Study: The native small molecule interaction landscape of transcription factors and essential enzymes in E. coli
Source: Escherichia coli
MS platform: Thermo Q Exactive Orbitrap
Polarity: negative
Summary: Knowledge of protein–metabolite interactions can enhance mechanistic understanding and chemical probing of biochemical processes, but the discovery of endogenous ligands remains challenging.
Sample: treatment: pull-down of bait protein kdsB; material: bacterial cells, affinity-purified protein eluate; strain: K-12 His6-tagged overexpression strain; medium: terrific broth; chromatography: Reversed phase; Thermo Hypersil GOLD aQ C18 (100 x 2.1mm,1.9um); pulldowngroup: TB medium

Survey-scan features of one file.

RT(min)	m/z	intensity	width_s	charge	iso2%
0.19	231.849	1.3e4	44	-	-
0.19	171.977	1.1e4	13	-	-
0.21	298.246	1.2e4	9	-	-
0.21	310.878	1.1e4	12	-	-
0.21	193.107	1.0e4	35	-	-
0.23	231.006	1.2e4	22	-	-
0.23	283.228	1.0e4	13	-	-
0.25	225.076	1.1e4	12	-	-
0.27	270.252	1.0e4	12	-	-
0.27	166.040	8.8e3	12	-	-
0.30	132.065	1.3e4	40	-	-
0.30	1281.974	1.3e4	14	-	-
0.30	123.027	8.0e3	10	-	-
0.32	439.791	1.1e4	22	-	-
0.32	157.068	9.2e3	12	-	-
0.32	169.015	8.5e3	9	-	-
0.34	313.165	1.2e4	35	-	-
0.34	120.081	1.2e4	8	-	-
0.36	147.044	1.0e4	22	-	-
0.38	265.144	1.4e4	14	-	-
0.38	253.180	1.1e4	12	-	-
0.38	361.863	1.1e4	9	-	-
0.38	161.023	8.3e3	5	-	-
0.40	352.857	1.3e4	40	-	-
0.40	236.173	1.2e4	18	-	-
0.40	170.118	1.0e4	15	-	-
0.42	196.909	6.4e4	50	-	-
0.42	426.774	1.3e4	19	-	-
0.42	274.887	1.2e4	27	-	-
0.42	192.853	1.2e4	10	-	-
0.42	244.985	9.6e3	21	-	-
0.45	129.036	1.0e4	13	-	-
0.47	116.894	1.4e4	46	-	-
0.47	194.833	1.3e4	41	-	-
0.47	138.909	1.1e4	19	-	-
0.47	177.902	9.1e3	12	-	-
0.49	189.040	1.2e4	12	-	-
0.49	493.806	1.2e4	18	-	-
0.49	492.808	1.1e4	10	-	-
0.49	197.987	9.1e3	13	-	-
